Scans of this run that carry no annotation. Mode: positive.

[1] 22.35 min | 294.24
166.031 = 4.9,
190.103 = 5.5,
191.083 = 4.8,
214.019 = 5.6,
215.947 = 5.6,
221.146 = 5.9,
232.248 = 4.5,
234.059 = 11.2,
247.955 = 17.4,
250.227 = 20.0,
251.202 = 13.6,
252.221 = 16.7,
257.965 = 9.9,
262.149 = 7.0,
264.233 = 4.8,
266.248 = 16.4,
276.146 = 100.0,
277.145 = 27.4

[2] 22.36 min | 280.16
148.972 = 26.0,
149.957 = 34.4,
166.921 = 80.5,
167.967 = 100.0,
204.040 = 2.4,
206.218 = 3.1,
207.014 = 3.5,
220.219 = 4.3,
222.140 = 4.6,
234.120 = 6.7,
234.908 = 3.1,
235.965 = 3.2,
244.204 = 2.3,
247.252 = 2.4,
248.183 = 2.5,
252.241 = 4.8,
262.073 = 44.7,
262.889 = 8.3

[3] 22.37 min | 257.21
129.945 = 5.3,
145.086 = 6.9,
156.945 = 3.4,
169.131 = 3.3,
197.190 = 3.9,
198.111 = 6.7,
199.063 = 3.8,
200.221 = 4.4,
201.072 = 3.3,
203.205 = 6.0,
210.909 = 7.7,
214.181 = 6.9,
215.126 = 5.0,
221.145 = 30.4,
225.159 = 3.6,
229.112 = 7.7,
239.083 = 100.0,
240.179 = 9.9

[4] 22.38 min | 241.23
129.141 = 2.6,
163.090 = 3.1,
171.114 = 5.5,
177.144 = 2.9,
179.098 = 2.8,
181.124 = 7.4,
183.178 = 3.6,
185.213 = 7.9,
195.076 = 9.3,
196.084 = 2.6,
197.179 = 3.0,
199.098 = 13.0,
205.130 = 11.2,
213.107 = 5.7,
223.063 = 100.0,
224.024 = 6.9,
226.070 = 4.2,
227.211 = 2.7

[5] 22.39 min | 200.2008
82.913 = 18.0,
87.884 = 100.0,
88.927 = 50.9,
100.048 = 8.0,
101.983 = 74.1,
102.980 = 66.2,
115.969 = 27.1,
117.100 = 29.3,
122.103 = 14.6,
130.109 = 13.5,
131.163 = 21.2,
144.154 = 14.2,
145.005 = 23.8,
159.020 = 47.3,
160.021 = 13.6,
173.060 = 24.0,
183.138 = 28.9,
186.095 = 11.3

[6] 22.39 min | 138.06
68.998 = 9.8,
80.961 = 1.6,
82.040 = 5.9,
92.048 = 2.0,
94.944 = 4.0,
95.897 = 100.0,
96.891 = 40.4,
110.051 = 36.5,
110.889 = 2.2,
120.029 = 36.1,
121.066 = 10.9

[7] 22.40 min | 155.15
57.061 = 1.5,
72.916 = 100.0,
94.927 = 9.2,
108.929 = 9.1,
109.969 = 2.6,
110.988 = 6.5,
111.957 = 3.9,
112.924 = 3.3,
113.847 = 49.2,
118.898 = 4.1,
122.831 = 2.2,
125.094 = 1.5,
127.083 = 10.3,
137.013 = 39.4,
138.098 = 6.9

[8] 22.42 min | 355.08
102.963 = 6.0,
174.912 = 19.0,
277.121 = 2.5,
295.109 = 8.2,
299.211 = 3.9,
309.010 = 9.0,
311.221 = 4.3,
312.246 = 3.5,
313.259 = 10.7,
314.132 = 3.0,
318.152 = 4.6,
319.282 = 8.1,
323.049 = 4.7,
331.143 = 3.4,
336.282 = 30.9,
337.051 = 100.0,
337.686 = 2.9,
338.265 = 2.6

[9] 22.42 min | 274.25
188.109 = 11.5,
189.138 = 6.2,
190.221 = 8.0,
200.028 = 12.1,
214.113 = 15.1,
215.006 = 11.9,
218.247 = 7.7,
228.246 = 18.2,
230.081 = 15.2,
230.945 = 11.0,
232.153 = 9.8,
232.989 = 7.5,
238.183 = 8.8,
239.199 = 10.0,
242.929 = 7.1,
246.068 = 14.2,
256.178 = 100.0,
257.127 = 12.3

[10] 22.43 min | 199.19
68.028 = 8.4,
68.918 = 7.8,
82.936 = 17.2,
83.953 = 24.2,
96.116 = 6.1,
106.999 = 7.6,
108.078 = 14.0,
110.968 = 7.3,
121.132 = 6.2,
122.055 = 14.2,
124.893 = 14.6,
143.001 = 16.2,
156.932 = 25.2,
163.111 = 19.2,
163.822 = 6.2,
171.164 = 20.2,
181.044 = 100.0,
182.037 = 6.6

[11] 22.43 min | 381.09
235.086 = 6.4,
237.027 = 7.9,
247.186 = 7.0,
248.174 = 11.7,
253.201 = 6.7,
254.053 = 16.0,
277.246 = 4.9,
309.015 = 3.6,
321.126 = 10.7,
322.874 = 6.8,
335.048 = 14.1,
336.148 = 3.6,
339.063 = 4.2,
345.260 = 8.4,
353.087 = 6.2,
362.017 = 16.6,
363.050 = 100.0,
363.794 = 5.2

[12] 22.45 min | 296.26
149.166 = 9.2,
150.114 = 16.8,
161.050 = 5.1,
211.066 = 8.4,
225.173 = 5.5,
234.227 = 6.8,
236.058 = 15.0,
239.929 = 15.0,
250.176 = 8.0,
251.241 = 10.5,
252.230 = 14.2,
254.002 = 12.9,
255.172 = 5.1,
260.297 = 7.9,
268.087 = 7.5,
278.090 = 100.0,
279.164 = 23.5,
281.091 = 6.4

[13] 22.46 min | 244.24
136.961 = 4.2,
163.042 = 3.5,
166.003 = 3.9,
168.214 = 2.8,
172.124 = 5.1,
184.057 = 3.8,
198.192 = 5.2,
199.091 = 6.8,
201.084 = 4.8,
201.925 = 8.9,
208.000 = 8.8,
216.172 = 8.6,
217.183 = 8.3,
223.743 = 3.3,
226.048 = 100.0,
227.113 = 15.6,
227.829 = 3.5,
228.865 = 6.2

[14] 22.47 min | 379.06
201.246 = 3.5,
205.085 = 3.1,
223.164 = 2.9,
235.159 = 83.7,
246.094 = 66.8,
251.125 = 17.2,
252.068 = 100.0,
315.267 = 2.9,
319.270 = 3.3,
320.342 = 3.8,
332.172 = 3.2,
333.214 = 7.0,
335.146 = 3.1,
342.084 = 3.7,
343.154 = 7.7,
360.183 = 21.3,
361.093 = 41.5,
362.038 = 3.0

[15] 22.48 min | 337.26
173.096 = 4.6,
191.053 = 5.6,
221.079 = 4.1,
237.203 = 3.9,
251.177 = 3.7,
265.138 = 3.7,
272.999 = 6.4,
277.083 = 8.3,
279.188 = 6.2,
283.256 = 7.1,
287.084 = 7.4,
291.014 = 13.6,
293.287 = 8.7,
301.078 = 18.4,
302.151 = 3.8,
309.287 = 5.8,
319.157 = 100.0,
320.071 = 9.3

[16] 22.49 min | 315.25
147.043 = 5.9,
187.134 = 11.1,
189.164 = 5.5,
212.010 = 7.3,
233.124 = 5.5,
241.186 = 24.3,
251.087 = 6.8,
253.193 = 4.6,
255.053 = 11.3,
259.103 = 7.3,
269.037 = 23.4,
269.893 = 4.4,
272.150 = 4.2,
273.773 = 7.7,
279.253 = 17.8,
287.206 = 14.0,
297.131 = 100.0,
298.219 = 15.5

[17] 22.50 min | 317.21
149.080 = 4.1,
175.147 = 7.3,
189.068 = 3.8,
197.161 = 3.7,
211.051 = 9.3,
215.040 = 16.7,
229.007 = 5.4,
233.115 = 3.5,
243.161 = 14.8,
253.207 = 23.7,
255.286 = 3.0,
257.080 = 4.1,
261.183 = 6.7,
271.151 = 100.0,
281.205 = 6.9,
289.248 = 4.9,
299.118 = 58.0,
300.178 = 3.1

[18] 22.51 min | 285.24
175.122 = 3.5,
187.056 = 2.7,
189.124 = 5.6,
197.046 = 4.2,
213.139 = 4.7,
217.096 = 2.5,
225.108 = 12.2,
229.172 = 2.9,
239.123 = 8.6,
240.188 = 2.7,
241.266 = 2.8,
242.145 = 3.5,
243.108 = 4.1,
244.170 = 3.2,
249.058 = 15.5,
252.929 = 2.3,
257.065 = 9.5,
267.005 = 100.0

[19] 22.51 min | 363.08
156.106 = 5.3,
167.147 = 6.7,
175.011 = 7.1,
217.074 = 14.2,
218.226 = 13.5,
230.139 = 80.0,
235.178 = 14.5,
236.162 = 8.3,
247.088 = 5.2,
301.074 = 7.8,
305.156 = 10.6,
317.005 = 14.4,
319.078 = 8.0,
327.123 = 8.8,
331.264 = 6.6,
344.257 = 28.9,
345.102 = 100.0,
346.064 = 8.0

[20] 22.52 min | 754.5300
306.291 = 2.5,
438.948 = 4.0,
453.370 = 4.3,
488.280 = 3.9,
522.805 = 9.2,
556.553 = 8.1,
571.448 = 57.1,
608.881 = 2.6,
620.849 = 7.2,
627.482 = 3.2,
681.954 = 4.2,
690.994 = 2.6,
692.070 = 9.1,
693.152 = 3.4,
695.275 = 100.0,
718.179 = 8.3,
736.287 = 25.6,
737.300 = 12.0

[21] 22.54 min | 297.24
171.165 = 2.6,
211.075 = 5.1,
233.145 = 3.9,
237.124 = 5.5,
238.116 = 4.9,
239.145 = 4.4,
241.241 = 3.0,
251.067 = 10.7,
253.209 = 4.2,
255.146 = 5.4,
261.126 = 22.0,
262.182 = 2.6,
265.079 = 5.1,
267.155 = 3.4,
269.186 = 7.3,
270.162 = 3.9,
279.088 = 100.0,
280.078 = 4.3

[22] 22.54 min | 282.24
128.047 = 29.5,
129.996 = 77.4,
152.195 = 5.3,
153.023 = 32.3,
170.063 = 6.2,
180.222 = 5.7,
210.221 = 11.7,
222.120 = 5.8,
223.158 = 7.7,
223.968 = 8.8,
236.223 = 14.5,
237.157 = 13.9,
241.172 = 5.1,
246.134 = 13.4,
255.279 = 9.6,
264.133 = 100.0,
265.139 = 42.7,
266.965 = 10.7

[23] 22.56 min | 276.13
146.155 = 5.7,
187.902 = 8.2,
190.089 = 7.3,
202.103 = 42.4,
204.209 = 5.7,
216.183 = 6.5,
216.846 = 6.5,
220.048 = 62.9,
230.193 = 22.4,
231.045 = 12.1,
232.117 = 12.4,
233.163 = 10.1,
234.188 = 9.1,
240.221 = 9.1,
248.094 = 10.3,
258.119 = 100.0,
259.187 = 13.7,
261.121 = 9.4

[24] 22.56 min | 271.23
149.193 = 2.8,
161.044 = 3.0,
171.178 = 3.9,
192.981 = 3.0,
197.095 = 5.3,
207.049 = 3.0,
211.214 = 5.5,
213.244 = 2.8,
215.223 = 5.5,
216.994 = 4.2,
225.199 = 5.5,
226.102 = 5.9,
227.254 = 5.1,
229.079 = 5.8,
235.123 = 42.6,
243.224 = 6.3,
252.991 = 100.0,
254.116 = 5.2

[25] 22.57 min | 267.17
121.055 = 1.0,
154.883 = 35.6,
169.116 = 1.8,
179.233 = 1.4,
180.983 = 1.0,
188.915 = 1.6,
197.155 = 3.0,
203.159 = 1.1,
205.201 = 1.1,
206.970 = 2.0,
210.996 = 100.0,
221.135 = 3.1,
223.194 = 1.5,
231.208 = 6.5,
235.100 = 5.3,
239.084 = 4.4,
249.069 = 46.1,
250.070 = 2.6

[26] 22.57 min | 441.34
158.092 = 4.8,
295.253 = 8.1,
359.242 = 8.4,
367.171 = 6.5,
377.977 = 6.6,
379.460 = 5.6,
380.969 = 5.5,
383.079 = 5.1,
395.295 = 10.6,
397.316 = 9.6,
398.275 = 6.3,
401.282 = 6.2,
403.174 = 9.5,
405.068 = 18.7,
412.257 = 10.6,
423.013 = 100.0,
423.990 = 18.5,
425.021 = 9.6

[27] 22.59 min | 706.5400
242.927 = 13.2,
338.156 = 14.5,
360.117 = 12.2,
381.065 = 11.6,
531.168 = 21.0,
541.296 = 12.7,
548.981 = 12.6,
579.091 = 13.7,
609.115 = 11.1,
629.970 = 15.4,
634.331 = 22.2,
647.329 = 23.1,
648.958 = 16.9,
653.107 = 34.3,
662.560 = 18.3,
688.202 = 100.0,
688.844 = 48.7,
689.486 = 31.5

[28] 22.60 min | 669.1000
336.172 = 33.3,
440.987 = 17.9,
445.381 = 28.1,
471.033 = 25.5,
527.645 = 13.6,
537.234 = 34.1,
541.368 = 68.8,
588.063 = 58.6,
606.395 = 13.3,
611.402 = 18.8,
620.134 = 15.1,
623.938 = 14.0,
625.384 = 22.6,
632.238 = 16.9,
633.284 = 13.4,
637.068 = 25.4,
650.342 = 46.9,
651.240 = 100.0

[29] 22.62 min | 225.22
83.085 = 4.5,
94.966 = 15.7,
97.014 = 8.3,
108.942 = 20.9,
111.102 = 7.8,
122.965 = 15.4,
125.024 = 8.5,
129.114 = 4.6,
137.101 = 7.2,
150.930 = 14.1,
164.984 = 13.9,
166.039 = 7.1,
169.151 = 4.8,
179.086 = 12.1,
181.170 = 5.0,
183.098 = 9.0,
197.107 = 8.4,
207.028 = 100.0

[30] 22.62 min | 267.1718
154.838 = 35.8,
155.932 = 19.4,
163.206 = 2.9,
187.149 = 2.4,
194.010 = 3.1,
206.208 = 7.6,
208.187 = 4.6,
209.153 = 4.2,
210.180 = 4.4,
211.013 = 49.5,
211.914 = 100.0,
226.036 = 5.3,
227.011 = 3.5,
232.214 = 4.6,
236.229 = 5.8,
240.143 = 4.7,
250.069 = 53.9,
251.193 = 6.1

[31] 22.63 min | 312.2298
164.148 = 4.2,
224.169 = 6.2,
231.998 = 8.6,
252.157 = 10.7,
253.277 = 11.2,
254.259 = 6.9,
256.070 = 8.7,
266.249 = 17.5,
267.090 = 100.0,
268.095 = 5.7,
270.108 = 11.1,
276.280 = 9.3,
277.108 = 4.5,
280.166 = 6.0,
284.354 = 8.1,
294.131 = 92.8,
295.210 = 14.2,
298.060 = 6.8

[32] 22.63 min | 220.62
136.147 = 22.1,
137.075 = 19.9,
161.092 = 24.3,
163.063 = 17.2,
163.921 = 21.4,
165.008 = 59.5,
174.965 = 37.9,
176.019 = 22.6,
177.161 = 39.2,
177.911 = 17.4,
179.144 = 42.3,
192.062 = 24.4,
193.100 = 57.2,
202.104 = 100.0,
203.040 = 91.9,
204.173 = 18.3,
205.079 = 12.0,
206.259 = 12.4

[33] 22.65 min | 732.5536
354.177 = 37.3,
422.398 = 26.5,
476.484 = 75.3,
478.759 = 36.8,
565.231 = 54.4,
582.392 = 35.1,
601.262 = 32.6,
625.008 = 33.2,
634.201 = 62.7,
649.955 = 28.4,
659.961 = 51.2,
669.323 = 83.9,
670.090 = 32.5,
682.037 = 28.0,
685.635 = 45.4,
690.647 = 30.8,
714.126 = 70.3,
714.893 = 100.0

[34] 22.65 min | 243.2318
83.093 = 3.2,
95.081 = 2.7,
97.108 = 1.9,
109.070 = 2.7,
111.131 = 1.9,
123.152 = 3.1,
125.082 = 1.9,
137.085 = 2.0,
151.112 = 2.2,
183.073 = 6.0,
197.203 = 2.3,
199.100 = 2.9,
200.164 = 2.5,
201.068 = 3.5,
207.198 = 15.7,
214.992 = 5.0,
225.082 = 100.0,
226.079 = 4.0

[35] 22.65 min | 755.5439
322.244 = 9.1,
457.355 = 12.5,
465.310 = 9.2,
482.269 = 10.3,
499.448 = 10.7,
550.030 = 8.8,
572.312 = 11.2,
620.133 = 8.8,
637.386 = 11.5,
653.887 = 8.9,
673.185 = 12.1,
674.890 = 19.0,
675.513 = 15.6,
695.792 = 17.1,
696.411 = 100.0,
737.027 = 26.5,
737.536 = 15.7,
738.244 = 10.2

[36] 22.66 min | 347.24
147.039 = 3.2,
156.058 = 4.8,
174.110 = 44.3,
177.059 = 8.6,
191.072 = 3.3,
214.132 = 38.7,
219.196 = 19.4,
220.159 = 5.3,
261.144 = 3.4,
282.983 = 4.1,
290.995 = 3.5,
301.292 = 7.9,
303.086 = 3.4,
305.231 = 3.0,
311.092 = 7.0,
319.280 = 5.4,
329.086 = 100.0,
330.140 = 5.2

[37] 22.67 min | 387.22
162.984 = 1.9,
180.996 = 2.0,
191.144 = 1.8,
211.196 = 2.1,
229.094 = 3.0,
245.154 = 2.3,
257.239 = 6.6,
285.095 = 3.5,
289.214 = 2.2,
303.363 = 1.9,
313.321 = 2.7,
323.085 = 3.1,
329.060 = 2.4,
331.091 = 100.0,
341.055 = 5.5,
351.368 = 6.5,
359.165 = 25.3,
369.046 = 36.8

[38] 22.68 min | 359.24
146.160 = 10.3,
147.008 = 6.0,
221.096 = 6.2,
245.926 = 3.8,
256.304 = 4.2,
271.189 = 4.7,
277.035 = 5.5,
295.165 = 4.3,
298.114 = 4.6,
313.152 = 16.7,
314.243 = 7.2,
316.322 = 6.3,
323.224 = 14.5,
327.251 = 7.7,
331.171 = 5.6,
340.323 = 6.6,
341.145 = 100.0,
342.265 = 11.7

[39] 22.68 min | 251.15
123.074 = 4.7,
135.135 = 6.0,
149.047 = 5.8,
162.893 = 8.8,
167.113 = 4.9,
176.975 = 15.3,
179.056 = 20.1,
191.005 = 57.9,
193.225 = 5.8,
195.030 = 10.4,
200.102 = 20.2,
205.065 = 62.2,
207.008 = 4.6,
209.224 = 12.3,
215.214 = 21.5,
223.052 = 16.4,
233.040 = 100.0,
234.033 = 9.4

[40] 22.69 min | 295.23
149.019 = 5.7,
156.879 = 3.3,
161.137 = 3.9,
209.196 = 8.4,
221.152 = 5.9,
231.048 = 3.3,
235.067 = 6.6,
236.960 = 3.6,
239.038 = 10.0,
249.116 = 16.0,
253.141 = 5.3,
259.160 = 16.2,
263.033 = 3.9,
267.105 = 14.0,
268.155 = 3.6,
277.056 = 100.0,
278.124 = 9.4,
280.088 = 5.0

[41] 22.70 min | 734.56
349.125 = 10.7,
409.991 = 14.3,
553.231 = 13.3,
573.516 = 12.0,
591.844 = 15.2,
605.606 = 16.2,
607.160 = 12.1,
629.118 = 16.0,
654.120 = 10.9,
680.330 = 10.2,
688.846 = 16.7,
691.344 = 23.3,
698.956 = 42.3,
702.081 = 13.5,
706.382 = 15.9,
715.959 = 45.4,
716.541 = 100.0,
717.547 = 28.0

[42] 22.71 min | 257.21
148.866 = 3.0,
171.202 = 2.5,
179.213 = 4.1,
187.122 = 4.7,
193.227 = 3.2,
196.035 = 3.7,
197.124 = 11.4,
201.125 = 2.8,
203.096 = 6.4,
211.187 = 7.9,
213.273 = 3.9,
215.092 = 6.2,
221.016 = 21.1,
225.132 = 4.0,
227.920 = 2.6,
229.068 = 5.9,
239.091 = 100.0,
240.109 = 6.3

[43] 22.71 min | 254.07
87.968 = 29.4,
101.946 = 42.1,
130.138 = 13.5,
148.119 = 36.5,
161.963 = 17.7,
179.946 = 29.3,
193.139 = 10.6,
194.012 = 18.3,
196.992 = 33.9,
207.063 = 11.4,
208.142 = 18.2,
212.064 = 13.4,
217.144 = 19.4,
218.164 = 12.8,
226.118 = 14.1,
235.118 = 51.7,
236.092 = 100.0,
236.897 = 14.2

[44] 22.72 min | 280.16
130.033 = 8.1,
149.120 = 20.3,
149.990 = 15.3,
166.966 = 50.7,
167.906 = 80.3,
190.203 = 5.6,
206.245 = 5.3,
220.280 = 13.9,
221.127 = 6.9,
234.155 = 10.7,
235.144 = 11.5,
237.084 = 10.0,
245.080 = 9.2,
248.026 = 7.3,
252.316 = 7.5,
262.085 = 100.0,
263.043 = 29.8,
280.160 = 33.0

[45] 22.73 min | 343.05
121.071 = 9.9,
123.099 = 9.6,
173.007 = 10.6,
174.081 = 26.6,
175.055 = 11.6,
187.045 = 19.8,
198.200 = 9.5,
215.080 = 43.7,
216.121 = 21.0,
240.174 = 73.3,
283.248 = 10.6,
286.990 = 12.9,
297.261 = 14.1,
300.919 = 10.8,
307.171 = 9.0,
315.013 = 39.7,
324.260 = 27.6,
325.150 = 100.0

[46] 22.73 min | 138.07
56.026 = 3.5,
67.923 = 3.9,
68.985 = 3.3,
69.947 = 1.6,
81.971 = 6.0,
85.006 = 2.8,
94.960 = 1.9,
95.940 = 100.0,
109.952 = 23.4,
110.962 = 4.9,
119.936 = 10.2,
121.068 = 13.4

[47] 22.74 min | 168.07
84.074 = 3.1,
95.958 = 6.3,
97.036 = 2.1,
98.042 = 12.2,
109.008 = 8.7,
109.850 = 2.3,
122.023 = 9.0,
123.147 = 2.0,
123.915 = 19.3,
124.970 = 10.8,
125.982 = 100.0,
126.857 = 11.0,
131.926 = 1.5,
138.088 = 34.0,
139.993 = 18.9,
149.941 = 58.2,
151.094 = 5.1,
153.181 = 1.6

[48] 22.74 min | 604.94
476.242 = 20.5,
476.931 = 27.7,
477.475 = 30.7,
519.292 = 15.4,
540.944 = 18.5,
545.389 = 33.2,
547.403 = 16.9,
548.738 = 14.1,
559.899 = 19.2,
562.286 = 31.9,
568.881 = 21.6,
569.534 = 39.4,
573.192 = 17.5,
583.921 = 14.1,
586.148 = 100.0,
586.932 = 53.4,
587.476 = 72.9,
596.081 = 21.6

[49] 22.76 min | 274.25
124.883 = 4.1,
185.897 = 4.1,
189.925 = 6.8,
200.097 = 5.3,
202.252 = 8.0,
213.118 = 4.1,
214.219 = 18.2,
215.153 = 9.8,
219.254 = 6.0,
228.148 = 24.0,
230.194 = 12.8,
232.126 = 17.4,
233.199 = 5.5,
242.269 = 5.4,
246.062 = 16.9,
256.060 = 100.0,
257.117 = 12.3,
259.187 = 7.5

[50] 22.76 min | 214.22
73.947 = 3.0,
84.894 = 1.7,
102.056 = 1.2,
130.077 = 100.0,
131.003 = 1.1,
154.198 = 2.8,
155.045 = 1.2,
158.139 = 23.1,
168.035 = 2.7,
172.011 = 2.8,
172.900 = 5.4,
196.018 = 11.6,
197.165 = 1.3

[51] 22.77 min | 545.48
237.177 = 26.8,
255.060 = 100.0,
318.065 = 9.8,
387.290 = 9.6,
417.236 = 19.1,
426.495 = 12.8,
443.230 = 17.4,
465.145 = 21.1,
470.999 = 15.2,
475.781 = 9.2,
485.202 = 13.7,
495.392 = 9.9,
501.031 = 17.2,
509.227 = 17.1,
526.954 = 55.1,
527.527 = 43.1,
528.261 = 58.0,
537.313 = 8.9

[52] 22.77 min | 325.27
169.029 = 5.0,
196.902 = 30.0,
213.152 = 4.8,
237.120 = 3.6,
239.152 = 4.5,
251.305 = 3.7,
263.062 = 3.7,
268.173 = 16.7,
269.047 = 86.8,
271.177 = 5.1,
279.168 = 5.1,
281.243 = 6.6,
289.150 = 17.6,
293.332 = 6.8,
297.362 = 5.1,
307.121 = 100.0,
308.198 = 4.9,
310.162 = 4.0

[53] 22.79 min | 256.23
130.027 = 1.7,
143.044 = 2.0,
157.074 = 1.8,
158.008 = 2.5,
168.186 = 1.9,
171.085 = 2.7,
171.999 = 4.6,
185.106 = 3.4,
186.096 = 2.9,
198.994 = 2.0,
200.209 = 3.3,
214.068 = 1.8,
219.146 = 2.9,
220.161 = 26.1,
228.110 = 1.7,
237.127 = 15.2,
238.143 = 100.0,
239.019 = 1.9

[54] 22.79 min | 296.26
121.160 = 3.5,
166.173 = 5.2,
209.146 = 5.4,
210.210 = 5.4,
213.867 = 5.7,
233.121 = 3.5,
236.079 = 4.3,
238.256 = 3.6,
240.079 = 3.6,
241.151 = 4.3,
250.119 = 16.2,
252.094 = 6.9,
255.210 = 30.3,
260.172 = 15.5,
260.973 = 5.1,
268.111 = 7.6,
278.095 = 100.0,
279.163 = 30.7

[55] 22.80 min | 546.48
220.111 = 12.8,
237.028 = 12.0,
238.156 = 14.1,
255.125 = 62.4,
256.023 = 76.8,
273.865 = 12.6,
321.104 = 10.9,
377.320 = 16.7,
388.933 = 11.9,
419.185 = 36.6,
487.342 = 16.2,
489.356 = 14.7,
502.135 = 14.2,
503.289 = 16.8,
511.166 = 18.5,
528.135 = 100.0,
529.293 = 73.0,
530.867 = 11.7

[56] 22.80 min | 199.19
68.975 = 7.0,
79.997 = 8.2,
83.054 = 13.3,
84.044 = 9.2,
93.888 = 10.0,
95.020 = 8.6,
96.046 = 13.6,
96.970 = 21.0,
98.016 = 14.0,
100.075 = 6.8,
110.992 = 10.1,
112.096 = 7.1,
121.012 = 9.5,
157.035 = 31.5,
163.202 = 13.0,
171.093 = 13.4,
181.004 = 100.0,
182.208 = 12.1

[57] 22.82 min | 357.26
213.233 = 4.9,
217.110 = 3.7,
230.112 = 5.3,
245.144 = 4.4,
259.146 = 3.6,
281.175 = 4.3,
297.188 = 4.7,
298.232 = 3.8,
311.166 = 9.4,
312.210 = 10.8,
313.213 = 8.8,
314.167 = 4.7,
321.388 = 12.8,
325.154 = 6.2,
329.154 = 4.0,
338.145 = 6.0,
339.108 = 100.0,
340.195 = 12.0

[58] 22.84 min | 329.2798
96.016 = 1.5,
99.946 = 1.9,
113.952 = 50.3,
130.107 = 100.0,
140.110 = 1.4,
154.123 = 1.4,
156.030 = 82.5,
157.937 = 11.4,
199.976 = 22.8,
201.069 = 1.2,
202.259 = 1.3,
269.008 = 14.6,
283.184 = 1.7,
287.206 = 59.3,
293.176 = 6.3,
301.115 = 3.5,
311.150 = 21.2,
312.024 = 4.0

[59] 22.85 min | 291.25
88.967 = 4.1,
133.085 = 3.5,
150.992 = 100.0,
189.119 = 4.7,
203.090 = 9.4,
205.175 = 6.5,
217.125 = 5.8,
231.050 = 9.7,
233.149 = 3.6,
235.105 = 3.9,
245.039 = 6.2,
246.048 = 6.2,
247.056 = 3.7,
249.191 = 34.2,
254.985 = 7.3,
263.213 = 11.7,
273.024 = 73.5,
274.091 = 8.3

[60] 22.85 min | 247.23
88.891 = 5.8,
107.005 = 44.2,
124.038 = 20.8,
177.085 = 6.5,
186.987 = 6.0,
188.153 = 4.1,
190.099 = 5.1,
191.018 = 5.7,
201.163 = 11.1,
202.151 = 4.4,
203.221 = 8.0,
204.003 = 3.7,
205.197 = 17.2,
206.153 = 7.7,
216.128 = 3.8,
219.139 = 13.9,
229.006 = 100.0,
230.240 = 14.4

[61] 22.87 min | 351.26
179.958 = 13.0,
221.938 = 59.0,
223.167 = 3.0,
251.167 = 3.3,
287.242 = 3.0,
290.930 = 6.4,
292.131 = 2.5,
292.876 = 9.2,
295.167 = 7.1,
305.142 = 3.6,
306.053 = 3.7,
307.018 = 6.4,
309.158 = 100.0,
314.766 = 3.1,
315.389 = 4.0,
323.020 = 4.4,
333.106 = 64.7,
334.160 = 4.9

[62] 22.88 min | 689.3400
245.285 = 6.4,
359.403 = 10.2,
480.348 = 13.6,
546.280 = 7.1,
549.090 = 7.6,
600.668 = 9.7,
606.146 = 13.5,
608.066 = 16.9,
609.395 = 27.8,
627.255 = 7.5,
629.425 = 15.7,
643.361 = 6.8,
644.247 = 9.4,
645.442 = 17.2,
652.566 = 19.9,
653.190 = 11.8,
670.455 = 23.2,
671.173 = 100.0

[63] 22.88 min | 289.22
179.119 = 3.8,
189.033 = 5.0,
199.158 = 4.7,
215.111 = 4.9,
229.128 = 7.3,
230.152 = 4.3,
235.247 = 4.9,
243.160 = 11.7,
244.208 = 4.6,
245.148 = 9.5,
246.022 = 4.8,
247.146 = 5.2,
251.259 = 5.2,
253.016 = 9.9,
257.046 = 4.2,
261.239 = 6.0,
271.143 = 100.0,
275.072 = 3.9

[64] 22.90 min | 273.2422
114.099 = 2.7,
115.049 = 3.3,
147.012 = 5.9,
203.092 = 3.0,
211.129 = 3.6,
213.137 = 6.8,
214.103 = 12.6,
215.246 = 4.0,
217.159 = 7.9,
227.064 = 9.5,
230.192 = 3.1,
231.174 = 11.0,
237.100 = 4.1,
241.284 = 2.7,
245.079 = 9.4,
246.109 = 6.7,
255.025 = 100.0,
256.299 = 6.4

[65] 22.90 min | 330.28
99.968 = 2.8,
113.995 = 45.2,
114.997 = 8.6,
130.042 = 100.0,
131.059 = 25.7,
139.937 = 2.0,
155.987 = 78.5,
157.042 = 22.7,
157.929 = 10.2,
158.938 = 3.2,
199.956 = 25.1,
200.914 = 7.0,
269.128 = 11.0,
270.048 = 7.3,
287.202 = 52.4,
288.162 = 32.4,
312.109 = 2.9

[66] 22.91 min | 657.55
316.196 = 11.9,
359.188 = 19.9,
427.311 = 15.4,
460.173 = 10.9,
473.156 = 14.1,
475.218 = 22.8,
522.090 = 14.6,
528.995 = 34.1,
537.269 = 19.8,
557.443 = 23.6,
576.985 = 18.9,
578.643 = 12.2,
596.218 = 23.3,
620.973 = 22.9,
624.800 = 11.9,
639.203 = 100.0,
640.145 = 48.3,
648.270 = 11.2

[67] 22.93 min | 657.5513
351.198 = 5.9,
363.442 = 9.4,
395.252 = 11.3,
475.407 = 9.2,
486.092 = 7.7,
500.053 = 5.2,
530.586 = 13.4,
539.061 = 6.9,
547.295 = 6.5,
586.200 = 5.9,
587.104 = 8.3,
601.119 = 5.0,
614.270 = 20.5,
615.717 = 6.1,
621.888 = 6.7,
639.781 = 20.3,
640.439 = 100.0,
641.360 = 20.9

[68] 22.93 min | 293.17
126.931 = 16.5,
148.922 = 58.8,
166.901 = 88.9,
219.214 = 44.8,
220.151 = 13.7,
231.180 = 6.4,
233.173 = 7.2,
236.939 = 8.0,
247.019 = 16.3,
250.138 = 6.5,
251.017 = 5.4,
257.009 = 10.7,
261.015 = 7.2,
265.173 = 10.5,
274.210 = 20.0,
275.128 = 100.0,
276.201 = 5.3,
284.193 = 4.3

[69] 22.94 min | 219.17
121.055 = 5.2,
133.027 = 2.7,
135.116 = 11.1,
145.125 = 4.1,
147.120 = 5.0,
149.072 = 9.9,
159.094 = 7.5,
161.080 = 12.8,
163.137 = 8.0,
173.215 = 6.1,
175.100 = 3.8,
176.082 = 3.3,
177.026 = 7.0,
188.037 = 2.9,
191.041 = 11.7,
201.145 = 24.3,
201.996 = 6.4,
203.141 = 100.0

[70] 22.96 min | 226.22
69.030 = 1.7,
96.984 = 30.1,
100.003 = 9.0,
126.052 = 1.6,
127.979 = 2.8,
130.037 = 100.0,
151.199 = 1.5,
156.093 = 39.7,
165.927 = 2.0,
170.128 = 3.5,
179.943 = 4.9,
180.890 = 1.8,
181.943 = 6.3,
184.226 = 2.9,
196.094 = 1.9,
198.000 = 4.2,
208.102 = 22.6,
209.032 = 8.0

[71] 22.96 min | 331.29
113.950 = 14.7,
115.070 = 16.0,
130.062 = 28.5,
131.089 = 24.4,
132.127 = 13.8,
155.972 = 16.1,
157.066 = 12.5,
158.080 = 19.0,
245.186 = 6.1,
267.004 = 6.2,
271.102 = 18.1,
285.223 = 10.6,
287.032 = 10.3,
288.184 = 11.5,
289.046 = 20.9,
295.208 = 21.6,
313.109 = 100.0,
314.094 = 14.1

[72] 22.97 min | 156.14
56.889 = 62.8,
59.950 = 2.3,
72.957 = 8.2,
73.994 = 9.5,
83.069 = 1.2,
95.910 = 3.5,
97.089 = 3.5,
99.894 = 100.0,
109.865 = 34.4,
112.022 = 2.4,
112.924 = 2.2,
113.916 = 38.2,
114.897 = 2.3,
125.827 = 3.2,
127.999 = 7.3,
135.016 = 1.0,
137.954 = 64.9,
138.935 = 4.9

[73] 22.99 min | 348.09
121.022 = 4.4,
135.172 = 6.7,
147.054 = 4.6,
147.968 = 3.0,
149.112 = 6.3,
161.192 = 5.0,
174.089 = 16.0,
191.182 = 6.7,
192.222 = 3.4,
201.084 = 4.4,
202.147 = 5.9,
214.175 = 11.7,
219.190 = 100.0,
220.162 = 73.7,
221.126 = 4.4,
287.148 = 3.3,
329.133 = 11.9,
330.119 = 14.8

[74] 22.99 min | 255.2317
109.047 = 2.1,
130.108 = 36.9,
143.028 = 3.8,
149.067 = 1.9,
152.999 = 2.1,
156.049 = 6.7,
157.070 = 5.0,
167.028 = 1.7,
171.002 = 7.2,
185.004 = 6.1,
199.058 = 7.5,
209.128 = 2.7,
213.068 = 3.3,
219.188 = 24.8,
226.912 = 1.9,
237.120 = 100.0,
237.982 = 1.7,
240.140 = 1.7

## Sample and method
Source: Spheciospongia vesparium
Mass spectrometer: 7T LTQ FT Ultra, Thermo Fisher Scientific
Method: reverse phase LC, positive ESI, FT-ICR
Treatment: exhalent seawater
Material: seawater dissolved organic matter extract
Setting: near-shore hard bottom reef
Study: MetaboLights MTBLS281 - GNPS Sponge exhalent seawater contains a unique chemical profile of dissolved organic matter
